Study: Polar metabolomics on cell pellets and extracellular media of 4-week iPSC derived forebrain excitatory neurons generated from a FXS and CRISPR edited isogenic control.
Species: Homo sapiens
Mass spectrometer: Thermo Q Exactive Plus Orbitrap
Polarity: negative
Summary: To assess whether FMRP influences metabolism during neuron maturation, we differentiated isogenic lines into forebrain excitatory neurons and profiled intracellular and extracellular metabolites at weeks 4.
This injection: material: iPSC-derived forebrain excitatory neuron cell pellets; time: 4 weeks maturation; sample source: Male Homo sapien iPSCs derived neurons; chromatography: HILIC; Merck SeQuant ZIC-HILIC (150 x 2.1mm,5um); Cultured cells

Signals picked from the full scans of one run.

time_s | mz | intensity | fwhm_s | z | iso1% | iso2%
781 | 188.057 | 1.5e5 | 26 | - | - | -
781 | 210.078 | 1.3e5 | 58 | - | - | -
781 | 135.030 | 1.3e5 | 16 | - | - | -
781 | 228.089 | 1.2e5 | 26 | - | - | -
781 | 225.089 | 1.2e5 | 11 | - | - | -
781 | 160.062 | 1.2e5 | 14 | - | - | -
781 | 212.094 | 1.2e5 | 26 | - | - | -
781 | 178.062 | 1.2e5 | 6 | - | - | -
781 | 196.062 | 1.2e5 | 26 | - | - | -
781 | 147.030 | 1.1e5 | 48 | - | - | -
781 | 174.078 | 1.1e5 | 26 | - | - | -
781 | 151.062 | 1.1e5 | 25 | - | - | -
781 | 135.067 | 1.1e5 | 25 | - | - | -
781 | 104.024 | 1.1e5 | 14 | - | - | -
781 | 162.078 | 1.0e5 | 43 | - | - | -
781 | 191.093 | 1.0e5 | 46 | - | - | -
781 | 217.073 | 9.1e4 | 25 | - | - | -
781 | 165.077 | 9.0e4 | 44 | - | - | -
781 | 203.093 | 8.5e4 | 57 | - | - | -
781 | 199.062 | 8.5e4 | 28 | - | - | -
781 | 172.051 | 8.5e4 | 26 | - | - | -
781 | 159.030 | 8.3e4 | 26 | - | - | -
781 | 218.068 | 8.3e4 | 17 | - | - | -
781 | 236.105 | 8.0e4 | 70 | - | - | -
781 | 255.100 | 7.9e4 | 19 | - | - | -
781 | 211.073 | 7.6e4 | 26 | - | - | -
781 | 79.029 | 7.5e4 | 17 | - | - | -
781 | 199.073 | 7.3e4 | 57 | - | - | -
781 | 162.030 | 7.3e4 | 25 | - | - | -
781 | 219.088 | 6.9e4 | 26 | - | - | -
781 | 185.046 | 6.8e4 | 26 | - | - | -
781 | 182.046 | 6.7e4 | 26 | - | - | -
781 | 237.089 | 6.7e4 | 19 | - | - | -
781 | 155.946 | 6.6e4 | 51 | - | - | -
781 | 229.084 | 6.4e4 | 19 | - | - | -
781 | 212.057 | 6.3e4 | 23 | - | - | -
781 | 189.041 | 6.3e4 | 46 | - | - | -
781 | 240.089 | 5.9e4 | 26 | - | - | -
781 | 94.040 | 5.8e4 | 14 | - | - | -
781 | 244.084 | 5.8e4 | 17 | - | - | -
781 | 239.105 | 5.7e4 | 26 | - | - | -
781 | 230.068 | 5.6e4 | 6 | - | - | -
781 | 201.089 | 5.6e4 | 12 | - | - | -
781 | 141.030 | 5.5e4 | 28 | - | - | -
781 | 404.105 | 5.5e4 | 19 | 1 | 10 | -
782 | 293.064 | 2.4e5 | 22 | - | - | -
782 | 173.957 | 1.8e5 | 153 | - | - | -
782 | 235.079 | 1.3e5 | 23 | - | - | -
782 | 239.140 | 1.1e5 | 334 | - | - | -
782 | 195.051 | 8.0e4 | 52 | - | - | -
782 | 174.101 | 7.9e4 | 20 | - | - | -
782 | 301.051 | 7.2e4 | 21 | - | - | -
782 | 213.084 | 6.1e4 | 17 | - | - | -
782 | 126.019 | 5.6e4 | 64 | - | - | -
782 | 135.970 | 5.6e4 | 104 | - | - | -
784 | 169.097 | 2.2e5 | 238 | - | - | -
784 | 315.046 | 8.7e4 | 25 | - | - | -
785 | 175.062 | 3.6e5 | 62 | - | - | -
785 | 172.062 | 2.4e5 | 62 | - | - | -
785 | 202.073 | 2.2e5 | 62 | - | - | -
785 | 235.121 | 2.0e5 | 231 | - | - | -
785 | 116.024 | 1.8e5 | 26 | - | - | -
785 | 214.073 | 1.6e5 | 55 | - | - | -
785 | 158.046 | 1.4e5 | 26 | - | - | -
785 | 114.018 | 1.3e5 | 30 | - | - | -
785 | 174.954 | 1.2e5 | 157 | - | - | -
785 | 156.056 | 1.0e5 | 26 | - | - | -
785 | 142.040 | 9.4e4 | 28 | - | - | -
785 | 181.071 | 8.7e4 | 235 | - | - | -
785 | 118.004 | 7.1e4 | 23 | - | - | -
785 | 226.073 | 7.1e4 | 16 | - | - | -
785 | 76.003 | 7.1e4 | 17 | - | - | -
785 | 230.105 | 6.9e4 | 19 | - | - | -
785 | 243.100 | 6.7e4 | 19 | - | - | -
785 | 149.054 | 6.4e4 | 23 | - | - | -
785 | 224.094 | 5.7e4 | 13 | - | - | -
785 | 170.046 | 5.6e4 | 23 | - | - | -
785 | 232.084 | 6.1e4 | 19 | - | - | -
787 | 93.008 | 2.8e5 | 26 | - | - | -
787 | 160.051 | 2.1e5 | 62 | - | - | -
787 | 173.046 | 2.1e5 | 28 | - | - | -
787 | 198.078 | 1.8e5 | 62 | - | - | -
787 | 216.089 | 1.7e5 | 62 | - | - | -
787 | 150.030 | 1.5e5 | 44 | - | - | -
787 | 138.030 | 1.4e5 | 61 | - | - | -
787 | 94.003 | 1.4e5 | 17 | - | - | -
787 | 140.046 | 1.3e5 | 23 | - | - | -
787 | 120.019 | 1.3e5 | 28 | - | - | -
787 | 176.046 | 9.5e4 | 45 | - | - | -
787 | 132.019 | 8.6e4 | 33 | - | - | -
787 | 176.057 | 8.6e4 | 25 | - | - | -
787 | 177.041 | 7.6e4 | 55 | - | - | -
787 | 180.077 | 7.1e4 | 28 | - | - | -
787 | 176.082 | 6.9e4 | 26 | - | - | -
787 | 148.062 | 6.6e4 | 19 | - | - | -
787 | 337.028 | 5.5e4 | 25 | - | - | -
788 | 241.084 | 8.0e4 | 17 | - | - | -
788 | 253.077 | 6.8e4 | 21 | - | - | -
791 | 117.928 | 1.0e5 | 46 | - | - | -
792 | 195.905 | 1.7e5 | 45 | - | - | -
792 | 272.884 | 1.2e5 | 40 | - | - | -
794 | 238.128 | 5.9e4 | 101 | - | - | -
797 | 109.076 | 6.4e4 | 142 | - | - | -
800 | 136.051 | 4.4e5 | 9 | - | - | -
800 | 238.910 | 6.2e4 | 71 | - | - | -
800 | 235.954 | 6.0e4 | 6 | - | - | -
804 | 112.936 | 4.4e5 | 12 | - | - | -
804 | 136.051 | 3.8e5 | 4 | - | - | -
806 | 74.992 | 1.8e5 | 33 | - | - | -
806 | 136.949 | 9.9e4 | 167 | - | - | -
807 | 153.030 | 6.6e4 | 41 | - | - | -
807 | 217.073 | 5.5e4 | 16 | - | - | -
807 | 207.088 | 5.5e4 | 6 | - | - | -
808 | 147.030 | 7.4e4 | 9 | - | - | -
811 | 313.931 | 6.0e4 | 87 | - | - | -
817 | 147.030 | 7.1e4 | 12 | - | - | -
817 | 182.046 | 6.3e4 | 9 | - | - | -
820 | 208.097 | 5.9e4 | 128 | - | - | -
822 | 158.943 | 1.5e5 | 192 | - | - | -
822 | 176.941 | 1.2e5 | 193 | - | - | -
823 | 208.934 | 1.0e5 | 127 | - | - | -
826 | 265.148 | 9.8e4 | 171 | - | - | -
827 | 152.046 | 2.1e5 | 16 | - | - | -
827 | 94.003 | 1.4e5 | 10 | - | - | -
827 | 114.018 | 1.2e5 | 15 | - | - | -
827 | 137.046 | 9.0e4 | 16 | - | - | -
827 | 84.019 | 7.0e4 | 28 | - | - | -
827 | 153.030 | 6.7e4 | 17 | - | - | -
827 | 148.062 | 5.9e4 | 10 | - | - | -
829 | 176.071 | 5.9e4 | 144 | - | - | -
832 | 216.934 | 5.8e4 | 61 | - | - | -
833 | 176.082 | 6.9e4 | 17 | - | - | -
833 | 99.044 | 5.8e4 | 202 | - | - | -
833 | 107.037 | 5.7e4 | 6 | - | - | -
835 | 136.961 | 8.3e4 | 192 | - | - | -
836 | 74.992 | 1.6e5 | 6 | - | - | -
839 | 119.024 | 2.5e5 | 19 | - | - | -
839 | 178.062 | 1.4e5 | 17 | - | - | -
839 | 94.003 | 1.3e5 | 12 | - | - | -
839 | 114.018 | 1.3e5 | 15 | - | - | -
839 | 135.030 | 1.1e5 | 16 | - | - | -
839 | 200.057 | 9.2e4 | 17 | - | - | -
839 | 135.019 | 8.6e4 | 17 | - | - | -
839 | 217.073 | 8.4e4 | 16 | - | - | -
839 | 211.073 | 6.7e4 | 17 | - | - | -
839 | 218.068 | 6.5e4 | 16 | - | - | -
839 | 148.062 | 5.6e4 | 16 | - | - | -
839 | 189.041 | 5.6e4 | 13 | - | - | -
839 | 188.094 | 5.5e4 | 16 | - | - | -
839 | 149.054 | 5.5e4 | 16 | - | - | -
840 | 219.088 | 7.3e4 | 16 | - | - | -
840 | 117.045 | 6.7e4 | 16 | - | - | -
840 | 180.077 | 5.8e4 | 17 | - | - | -
843 | 126.904 | 6.6e4 | 95 | - | - | -
843 | 232.084 | 6.1e4 | 16 | - | - | -
846 | 164.046 | 1.9e5 | 17 | - | - | -
846 | 184.062 | 1.6e5 | 17 | - | - | -
846 | 114.018 | 1.2e5 | 10 | - | - | -
846 | 228.089 | 1.2e5 | 16 | 1 | 5 | -
846 | 147.030 | 1.1e5 | 19 | - | - | -
846 | 169.051 | 9.8e4 | 17 | - | - | -
846 | 225.089 | 9.0e4 | 16 | - | - | -
846 | 176.057 | 8.7e4 | 17 | - | - | -
846 | 255.100 | 8.5e4 | 6 | - | - | -
846 | 158.071 | 8.2e4 | 17 | - | - | -
846 | 230.105 | 8.0e4 | 6 | - | - | -
846 | 226.073 | 7.3e4 | 16 | - | - | -
846 | 237.089 | 7.2e4 | 10 | - | - | -
846 | 229.084 | 6.9e4 | 6 | - | - | -
846 | 104.024 | 6.9e4 | 6 | - | - | -
846 | 241.084 | 6.9e4 | 16 | - | - | -
846 | 107.037 | 6.8e4 | 12 | - | - | -
846 | 239.105 | 6.4e4 | 7 | - | - | -
846 | 243.100 | 6.4e4 | 6 | - | - | -
846 | 244.084 | 6.2e4 | 5 | - | - | -
846 | 240.089 | 6.1e4 | 16 | - | - | -
846 | 230.068 | 5.8e4 | 6 | - | - | -
846 | 186.067 | 5.6e4 | 12 | - | - | -
846 | 267.100 | 5.5e4 | 5 | - | - | -
856 | 580.260 | 5.9e4 | 324 | - | - | -
859 | 131.035 | 4.5e5 | 7 | - | - | -
859 | 136.051 | 4.1e5 | 15 | - | - | -
867 | 136.051 | 4.4e5 | 7 | - | - | -
870 | 78.958 | 4.3e5 | 31 | - | - | -
871 | 74.992 | 1.9e5 | 54 | - | - | -
872 | 244.084 | 8.9e4 | 4 | - | - | -
872 | 192.077 | 8.7e4 | 9 | - | - | -
872 | 223.074 | 7.2e4 | 4 | - | - | -
872 | 189.041 | 6.8e4 | 6 | - | - | -
872 | 194.057 | 6.3e4 | 9 | - | - | -
872 | 137.071 | 6.1e4 | 41 | - | - | -
872 | 146.045 | 5.8e4 | 16 | - | - | -
872 | 188.082 | 5.7e4 | 7 | - | - | -
877 | 140.965 | 8.9e4 | 188 | - | - | -
881 | 156.056 | 1.4e5 | 28 | - | - | -
881 | 115.014 | 7.4e4 | 13 | - | - | -
881 | 206.068 | 6.6e4 | 13 | - | - | -
881 | 235.954 | 5.7e4 | 16 | - | - | -
884 | 122.071 | 6.5e4 | 26 | - | - | -
884 | 256.084 | 6.2e4 | 6 | - | - | -
884 | 259.095 | 5.5e4 | 15 | - | - | -
887 | 126.904 | 6.6e4 | 25 | - | - | -
888 | 162.066 | 4.8e5 | 26 | - | - | -
888 | 125.035 | 4.6e5 | 17 | - | - | -
888 | 187.062 | 4.5e5 | 19 | - | - | -
888 | 189.078 | 4.2e5 | 28 | - | - | -
888 | 160.051 | 4.1e5 | 19 | - | - | -
888 | 186.078 | 4.0e5 | 28 | - | - | -
888 | 119.024 | 3.9e5 | 19 | - | - | -
888 | 146.035 | 3.9e5 | 16 | - | - | -
888 | 172.062 | 3.7e5 | 16 | - | - | -
888 | 173.046 | 3.5e5 | 26 | - | - | -
888 | 202.073 | 3.5e5 | 26 | - | - | -
888 | 152.046 | 3.3e5 | 19 | - | - | -
888 | 198.078 | 3.1e5 | 28 | - | - | -
888 | 116.024 | 3.1e5 | 16 | - | - | -
888 | 177.077 | 2.8e5 | 28 | - | - | -
888 | 164.046 | 2.8e5 | 28 | - | - | -
888 | 123.019 | 2.8e5 | 16 | - | - | -
888 | 138.066 | 2.6e5 | 28 | - | - | -
888 | 201.078 | 2.6e5 | 26 | - | - | -
888 | 166.061 | 2.6e5 | 19 | - | - | -
888 | 146.071 | 2.5e5 | 28 | - | - | -
888 | 216.089 | 2.5e5 | 28 | - | - | -
888 | 214.073 | 2.4e5 | 28 | - | - | -
888 | 184.062 | 2.4e5 | 25 | - | - | -
888 | 150.030 | 2.4e5 | 28 | - | - | -
888 | 138.030 | 2.4e5 | 19 | - | - | -
888 | 190.073 | 2.3e5 | 28 | - | - | -
888 | 178.061 | 2.2e5 | 19 | - | - | -
888 | 108.055 | 2.2e5 | 26 | - | - | -
888 | 120.019 | 2.2e5 | 16 | - | - | -
888 | 188.057 | 2.2e5 | 16 | - | - | -
888 | 135.030 | 2.1e5 | 15 | - | - | -
888 | 140.046 | 2.0e5 | 15 | - | - | -
888 | 94.003 | 2.0e5 | 13 | - | - | -
888 | 205.073 | 2.0e5 | 16 | - | - | -
888 | 147.030 | 1.9e5 | 15 | - | - | -
888 | 174.066 | 1.9e5 | 28 | - | - | -
888 | 228.089 | 1.7e5 | 13 | 1 | 4 | -
888 | 162.030 | 1.7e5 | 15 | - | - | -
888 | 176.046 | 1.7e5 | 19 | - | - | -
888 | 159.030 | 1.7e5 | 16 | - | - | -
888 | 160.062 | 1.6e5 | 17 | - | - | -
888 | 96.055 | 1.6e5 | 28 | - | - | -
888 | 135.019 | 1.6e5 | 15 | - | - | -
888 | 183.067 | 1.6e5 | 28 | - | - | -
888 | 98.035 | 1.6e5 | 28 | - | - | -
888 | 158.035 | 1.6e5 | 17 | - | - | -
888 | 200.057 | 1.5e5 | 19 | - | - | -
888 | 137.046 | 1.5e5 | 13 | - | - | -
888 | 151.062 | 1.5e5 | 16 | - | - | -
888 | 142.040 | 1.5e5 | 19 | - | - | -
888 | 203.057 | 1.5e5 | 19 | - | - | -
888 | 176.057 | 1.4e5 | 15 | - | - | -
888 | 174.078 | 1.4e5 | 19 | - | - | -
888 | 225.089 | 1.4e5 | 13 | - | - | -
888 | 161.082 | 1.4e5 | 25 | - | - | -
888 | 200.094 | 1.4e5 | 31 | - | - | -
888 | 177.041 | 1.3e5 | 26 | - | - | -
888 | 213.089 | 1.3e5 | 28 | - | - | -
888 | 149.035 | 1.3e5 | 15 | - | - | -
888 | 165.077 | 1.3e5 | 28 | - | - | -
888 | 232.084 | 1.3e5 | 6 | - | - | -
888 | 169.051 | 1.3e5 | 19 | - | - | -
888 | 162.078 | 1.3e5 | 16 | - | - | -
888 | 126.030 | 1.2e5 | 15 | - | - | -
888 | 190.062 | 1.2e5 | 25 | - | - | -
888 | 191.093 | 1.2e5 | 26 | - | - | -
888 | 226.073 | 1.2e5 | 10 | - | - | -
888 | 185.046 | 1.2e5 | 19 | - | - | -
888 | 76.003 | 1.2e5 | 13 | - | - | -
888 | 176.082 | 1.2e5 | 17 | - | - | -
888 | 211.073 | 1.2e5 | 25 | - | - | -
888 | 141.030 | 1.2e5 | 28 | - | - | -
888 | 164.082 | 1.2e5 | 28 | - | - | -
888 | 104.024 | 1.2e5 | 12 | - | - | -
888 | 213.078 | 1.2e5 | 28 | - | - | -
888 | 180.077 | 1.2e5 | 20 | - | - | -
888 | 241.084 | 1.1e5 | 18 | 1 | 3 | -
888 | 155.035 | 1.1e5 | 16 | - | - | -
888 | 158.071 | 1.1e5 | 28 | - | - | -
888 | 255.100 | 1.1e5 | 6 | - | - | -
888 | 237.089 | 1.1e5 | 10 | - | - | -
888 | 219.088 | 1.0e5 | 19 | - | - | -
888 | 243.100 | 1.0e5 | 25 | - | - | -
888 | 230.068 | 1.0e5 | 6 | - | - | -
888 | 117.045 | 9.9e4 | 13 | - | - | -
888 | 229.084 | 9.8e4 | 14 | - | - | -
888 | 123.030 | 9.7e4 | 15 | - | - | -
888 | 240.089 | 9.7e4 | 6 | - | - | -
888 | 182.056 | 9.7e4 | 10 | - | - | -
888 | 230.105 | 9.6e4 | 13 | - | - | -
888 | 138.019 | 9.5e4 | 128 | - | - | -
888 | 199.073 | 9.2e4 | 26 | - | - | -
888 | 212.057 | 9.1e4 | 13 | - | - | -
888 | 215.093 | 9.1e4 | 26 | - | - | -
888 | 218.068 | 9.0e4 | 29 | - | - | -
888 | 220.084 | 9.0e4 | 5 | - | - | -
888 | 242.105 | 8.8e4 | 13 | - | - | -
888 | 168.041 | 8.7e4 | 13 | - | - | -
888 | 126.019 | 8.6e4 | 19 | - | - | -
888 | 79.029 | 8.5e4 | 13 | - | - | -
888 | 267.100 | 7.9e4 | 15 | - | - | -
888 | 144.019 | 7.9e4 | 16 | - | - | -
888 | 239.105 | 7.6e4 | 13 | - | - | -
888 | 109.003 | 7.4e4 | 10 | - | - | -
888 | 167.045 | 7.3e4 | 16 | - | - | -
888 | 188.094 | 7.0e4 | 28 | - | - | -
888 | 221.068 | 6.9e4 | 4 | - | - | -
888 | 229.073 | 6.8e4 | 3 | - | - | -
888 | 164.057 | 6.8e4 | 15 | - | - | -
888 | 227.068 | 6.8e4 | 9 | - | - | -
888 | 258.100 | 6.8e4 | 3 | - | - | -
888 | 269.116 | 6.5e4 | 13 | - | - | -
888 | 125.071 | 6.4e4 | 39 | - | - | -
888 | 168.077 | 6.4e4 | 10 | - | - | -
888 | 251.105 | 6.2e4 | 6 | - | - | -
888 | 137.054 | 6.2e4 | 16 | - | - | -
888 | 227.105 | 6.0e4 | 4 | - | - | -
888 | 231.089 | 5.8e4 | 19 | - | - | -
888 | 246.100 | 5.8e4 | 20 | - | - | -
888 | 271.095 | 5.8e4 | 7 | - | - | -
888 | 72.992 | 5.6e4 | 13 | - | - | -
888 | 252.100 | 5.6e4 | 4 | - | - | -
890 | 149.046 | 3.8e5 | 28 | - | - | -
890 | 144.056 | 2.9e5 | 28 | - | - | -
890 | 173.082 | 2.5e5 | 26 | - | - | -
890 | 117.020 | 2.1e5 | 13 | - | - | -
890 | 191.057 | 2.0e5 | 28 | - | - | -
890 | 158.046 | 2.0e5 | 16 | - | - | -
890 | 134.071 | 1.7e5 | 25 | - | - | -
890 | 210.078 | 1.7e5 | 25 | - | - | -
890 | 114.018 | 1.5e5 | 31 | - | - | -
890 | 89.013 | 1.5e5 | 19 | - | - | -
890 | 204.089 | 1.4e5 | 25 | - | - | -
890 | 199.062 | 1.4e5 | 19 | - | - | -
890 | 196.062 | 1.4e5 | 26 | - | - | -
890 | 203.093 | 1.2e5 | 28 | - | - | -
890 | 212.094 | 1.2e5 | 28 | - | - | -
890 | 172.051 | 1.2e5 | 16 | - | - | -
890 | 135.067 | 1.2e5 | 16 | - | - | -
890 | 217.073 | 1.0e5 | 19 | - | - | -
890 | 115.029 | 9.5e4 | 28 | - | - | -
890 | 97.003 | 9.2e4 | 15 | - | - | -
890 | 94.040 | 8.2e4 | 16 | - | - | -
890 | 170.046 | 8.0e4 | 17 | - | - | -
890 | 146.046 | 7.6e4 | 7 | - | - | -
890 | 84.019 | 7.5e4 | 22 | - | - | -
890 | 207.088 | 7.5e4 | 28 | - | - | -
890 | 189.041 | 7.4e4 | 17 | - | - | -
890 | 186.067 | 7.2e4 | 12 | - | - | -
890 | 253.084 | 7.1e4 | 13 | - | - | -
890 | 182.047 | 6.9e4 | 17 | - | - | -
890 | 218.104 | 6.4e4 | 16 | - | - | -
890 | 93.045 | 6.4e4 | 25 | - | - | -
890 | 127.014 | 6.2e4 | 28 | - | - | -
890 | 136.014 | 6.2e4 | 12 | - | - | -
890 | 224.094 | 6.1e4 | 13 | - | - | -
890 | 215.068 | 6.1e4 | 17 | - | - | -
890 | 239.069 | 5.5e4 | 10 | - | - | -
893 | 141.091 | 6.3e4 | 151 | - | - | -
894 | 165.018 | 6.0e4 | 29 | - | - | -
899 | 78.958 | 3.9e5 | 76 | - | - | -
899 | 119.034 | 7.1e4 | 97 | - | - | -
899 | 127.075 | 5.8e4 | 65 | - | - | -
900 | 145.086 | 5.7e4 | 12 | - | - | -
902 | 133.059 | 1.1e5 | 33 | - | - | -
902 | 203.057 | 1.1e5 | 12 | - | - | -
902 | 158.035 | 1.1e5 | 32 | - | - | -
902 | 135.019 | 1.0e5 | 12 | - | - | -
902 | 142.040 | 8.9e4 | 32 | - | - | -
902 | 217.073 | 7.9e4 | 25 | - | - | -
902 | 136.039 | 7.6e4 | 13 | - | - | -
902 | 168.041 | 7.5e4 | 10 | - | - | -
902 | 226.073 | 7.1e4 | 10 | - | - | -
902 | 189.041 | 7.1e4 | 7 | - | - | -
902 | 182.056 | 6.7e4 | 10 | - | - | -
902 | 192.077 | 6.2e4 | 12 | - | - | -
902 | 239.105 | 6.0e4 | 11 | - | - | -
902 | 170.046 | 5.9e4 | 9 | - | - | -
902 | 230.068 | 6.2e4 | 7 | - | - | -
903 | 108.019 | 4.4e5 | 10 | - | - | -
903 | 125.035 | 3.8e5 | 10 | - | - | -
903 | 93.008 | 3.4e5 | 10 | - | - | -
903 | 152.046 | 2.5e5 | 12 | - | - | -
903 | 94.003 | 2.4e5 | 10 | - | - | -
903 | 150.030 | 2.4e5 | 12 | - | - | -
903 | 120.019 | 2.0e5 | 10 | - | - | -
903 | 123.019 | 1.9e5 | 10 | - | - | -
903 | 138.030 | 1.9e5 | 10 | - | - | -
903 | 214.073 | 1.9e5 | 12 | - | - | -
903 | 178.061 | 1.5e5 | 12 | - | - | -
903 | 135.030 | 1.5e5 | 10 | - | - | -
903 | 228.089 | 1.5e5 | 10 | 1 | 4 | -
903 | 117.020 | 1.4e5 | 7 | - | - | -
903 | 161.082 | 1.3e5 | 10 | - | - | -
903 | 205.073 | 1.3e5 | 12 | - | - | -
903 | 160.062 | 1.3e5 | 10 | - | - | -
903 | 132.019 | 1.3e5 | 10 | - | - | -
